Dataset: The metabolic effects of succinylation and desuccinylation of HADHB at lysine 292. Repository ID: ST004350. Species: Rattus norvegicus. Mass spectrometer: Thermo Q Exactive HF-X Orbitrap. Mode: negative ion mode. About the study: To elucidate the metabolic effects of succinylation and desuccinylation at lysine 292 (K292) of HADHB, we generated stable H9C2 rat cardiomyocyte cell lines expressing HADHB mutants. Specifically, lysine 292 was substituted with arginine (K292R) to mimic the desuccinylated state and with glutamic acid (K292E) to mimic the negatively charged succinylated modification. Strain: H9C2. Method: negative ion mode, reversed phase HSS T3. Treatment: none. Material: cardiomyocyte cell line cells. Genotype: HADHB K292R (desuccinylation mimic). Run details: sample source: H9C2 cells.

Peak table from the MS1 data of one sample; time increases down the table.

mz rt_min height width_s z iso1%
174.8861 8.90 8.4e5 9 - -
179.8405 8.90 7.4e5 10 - -
203.8854 8.90 7.1e5 16 - -
240.0602 8.90 3.6e5 6 - -
177.9119 8.91 3.3e6 5 - -
199.8044 8.91 1.6e6 7 - -
221.8522 8.91 1.2e6 7 - -
255.0286 8.91 8.3e5 25 - -
549.9529 8.91 7.1e5 9 - -
115.9197 8.91 5.3e5 6 - -
362.0505 8.91 4.8e5 10 - -
229.0111 8.91 4.3e5 11 - -
245.8968 8.91 4.1e5 7 - -
149.0234 8.91 3.9e5 16 - -
159.9646 8.91 3.6e5 3 - -
146.9652 8.92 5.0e6 12 - -
294.4806 8.92 4.6e6 20 2 19
134.8935 8.92 2.3e6 7 - -
179.9090 8.92 1.4e6 4 - -
219.8547 8.92 1.3e6 8 - -
136.8909 8.92 7.9e5 8 - -
243.8991 8.92 7.9e5 8 - -
177.8440 8.92 6.3e5 10 - -
199.9622 8.92 5.7e5 5 - -
223.8489 8.92 3.9e5 7 - -
99.9247 8.94 3.3e6 8 - -
196.8940 8.94 2.9e6 31 - -
154.9273 8.94 1.9e6 26 - -
216.8531 8.94 1.6e6 7 - -
332.8997 8.94 1.4e6 22 - -
523.9431 8.94 1.4e6 28 - -
143.9902 8.94 9.5e5 15 - -
274.4727 8.94 7.2e5 13 - -
161.9128 8.94 6.7e5 9 - -
262.9589 8.94 6.3e5 17 - -
525.9311 8.94 4.8e5 3 - -
121.9428 8.94 4.1e5 7 - -
131.9145 8.94 4.1e5 7 - -
164.9406 8.94 3.9e5 11 - -
232.8686 8.94 3.8e5 5 - -
167.0704 8.94 3.6e5 20 - -
282.9657 8.95 4.5e6 22 - -
529.9475 8.95 1.7e6 22 - -
198.9310 8.95 8.5e5 8 - -
290.9333 8.95 7.3e5 30 - -
156.9435 8.95 6.1e5 7 - -
274.9171 8.95 3.7e5 7 - -
611.9477 8.96 6.8e5 19 - -
240.0803 8.96 5.3e5 31 - -
236.8876 8.96 5.1e5 8 - -
183.9224 8.96 4.7e5 31 - -
286.7906 8.96 4.6e5 10 - -
135.9699 8.96 4.4e5 5 - -
227.9301 8.96 3.8e5 16 - -
404.8301 8.96 3.7e5 8 - -
116.9172 8.97 1.1e6 8 - -
283.4686 8.97 6.3e5 25 - -
214.9055 8.97 5.5e5 21 - -
625.9314 8.97 4.2e5 6 - -
196.8850 8.97 3.7e5 11 - -
273.4742 8.99 2.5e6 23 2 22
160.1413 8.99 1.3e6 55 - -
165.0182 8.99 6.3e5 20 - -
392.1197 8.99 5.5e5 31 - -
234.1578 8.99 4.1e5 5 - -
309.4579 9.01 6.1e5 28 - -
116.9201 9.01 5.7e5 3 - -
161.8745 9.01 5.5e5 24 - -
340.4183 9.01 4.5e5 7 - -
342.8792 9.01 3.7e5 4 - -
189.8572 9.02 2.3e6 25 - -
140.9941 9.02 1.7e6 40 - -
313.4572 9.02 1.5e6 24 - -
235.9493 9.02 1.4e6 22 - -
406.9357 9.02 1.1e6 29 - -
818.5948 9.02 5.8e5 5 - -
300.4339 9.02 5.5e5 22 - -
429.1943 9.02 4.4e5 6 - -
318.9303 9.02 4.1e5 18 - -
242.2203 9.02 3.9e5 36 - -
261.9612 9.04 3.1e6 25 - -
627.9199 9.04 8.6e5 14 - -
506.9172 9.04 8.5e5 20 - -
96.9624 9.04 6.8e5 19 - -
216.8769 9.04 6.6e5 4 - -
330.4447 9.04 6.5e5 16 - -
549.9529 9.04 6.2e5 10 - -
163.0918 9.04 4.3e5 30 - -
181.9461 9.04 4.2e5 14 - -
130.0581 9.04 4.1e5 12 - -
187.8597 9.05 3.5e6 24 - -
292.9136 9.05 1.2e6 29 - -
563.9489 9.05 7.0e5 24 - -
312.4639 9.05 6.1e5 25 - -
213.9019 9.05 5.4e5 17 - -
382.5501 9.05 5.3e5 17 - -
362.4465 9.05 4.4e5 9 - -
191.8545 9.05 4.0e5 16 - -
524.9287 9.06 3.5e6 25 - -
548.9580 9.06 1.4e6 24 - -
214.8797 9.06 1.3e6 19 - -
211.9047 9.06 1.3e6 21 - -
301.9435 9.06 9.6e5 26 - -
159.8778 9.06 7.6e5 26 - -
156.9245 9.06 6.5e5 22 - -
200.9539 9.06 5.4e5 10 - -
238.9236 9.06 5.2e5 16 - -
403.5545 9.06 4.4e5 13 - -
178.9632 9.06 4.1e5 13 - -
289.5107 9.07 4.8e5 21 - -
153.0550 9.07 3.5e5 6 - -
96.9755 9.09 8.2e5 15 - -
362.0505 9.09 3.8e5 9 - -
302.5327 9.10 5.2e5 25 - -
327.9346 9.11 7.3e5 13 - -
216.9765 9.11 4.5e5 33 - -
366.9243 9.12 5.3e5 41 - -
213.0172 9.12 5.1e5 34 - -
310.8345 9.14 1.0e6 28 - -
230.8679 9.14 1.0e6 22 - -
525.9311 9.14 4.9e5 4 - -
236.8874 9.14 4.2e5 17 - -
166.9930 9.14 4.0e5 9 - -
201.9051 9.14 3.7e5 7 - -
112.9801 9.14 3.5e5 5 - -
200.1732 9.15 3.7e5 44 - -
149.0597 9.15 3.6e5 13 - -
289.0092 9.16 2.1e6 22 - -
138.9978 9.16 1.6e6 34 - -
116.9370 9.16 1.1e6 16 - -
142.9897 9.16 4.8e5 24 - -
286.8398 9.16 4.3e5 6 - -
87.0109 9.16 4.0e5 32 - -
308.9575 9.17 2.8e6 25 - -
579.0243 9.17 4.4e5 33 - -
297.9441 9.17 4.2e5 15 - -
88.0110 9.19 5.4e5 60 - -
380.9207 9.19 4.4e5 10 - -
314.9459 9.19 4.3e5 10 - -
336.8944 9.19 4.2e5 28 - -
126.0547 9.19 3.9e5 41 - -
403.9972 9.21 4.5e5 31 - -
535.8716 9.21 4.5e5 24 - -
248.8659 9.21 4.5e5 44 - -
283.4540 9.22 1.2e6 39 - -
252.4900 9.22 1.2e6 34 - -
223.0284 9.22 1.0e6 15 - -
384.8700 9.22 7.8e5 29 - -
271.9397 9.22 7.1e5 23 - -
279.4497 9.22 5.3e5 25 - -
154.9739 9.23 7.2e5 61 - -
228.2046 9.23 4.4e5 40 - -
567.9162 9.26 4.5e5 25 - -
283.9542 9.26 3.7e5 11 - -
82.0288 9.27 9.1e5 5 - -
91.0290 9.27 6.6e5 8 - -
340.4172 9.27 4.1e5 5 - -
196.8848 9.27 3.6e5 15 - -
169.0610 9.27 3.6e5 5 - -
146.0448 9.31 1.7e6 3 - -
216.9279 9.31 1.6e6 38 - -
157.0609 9.31 4.0e5 8 - -
155.0262 9.32 3.8e5 32 - -
126.9038 9.32 3.5e5 12 - -
234.1578 9.34 4.2e5 47 - -
142.9895 9.34 4.0e5 21 - -
238.9680 9.35 3.6e5 38 - -
165.0182 9.35 3.6e5 19 - -
180.0659 9.36 4.0e5 18 - -
106.0398 9.37 4.0e6 12 - -
97.0397 9.37 1.5e6 22 - -
215.9816 9.37 3.8e5 5 - -
523.9453 9.39 6.6e5 27 - -
91.0289 9.47 8.2e5 10 - -
101.0266 9.47 3.6e5 11 - -
203.0559 9.47 3.6e5 11 - -
148.0508 9.49 3.8e5 25 - -
86.0236 9.57 1.4e6 18 - -
85.0283 9.59 1.0e6 66 - -
565.0431 9.62 4.7e5 18 - -
96.9756 9.64 1.0e6 48 - -
242.2205 9.64 3.9e5 22 - -
116.9371 9.67 3.8e5 7 - -
114.0264 9.67 3.7e5 29 - -
194.9876 9.67 3.7e5 40 - -
119.0240 9.74 3.8e5 22 - -
229.0111 9.75 3.6e5 3 - -
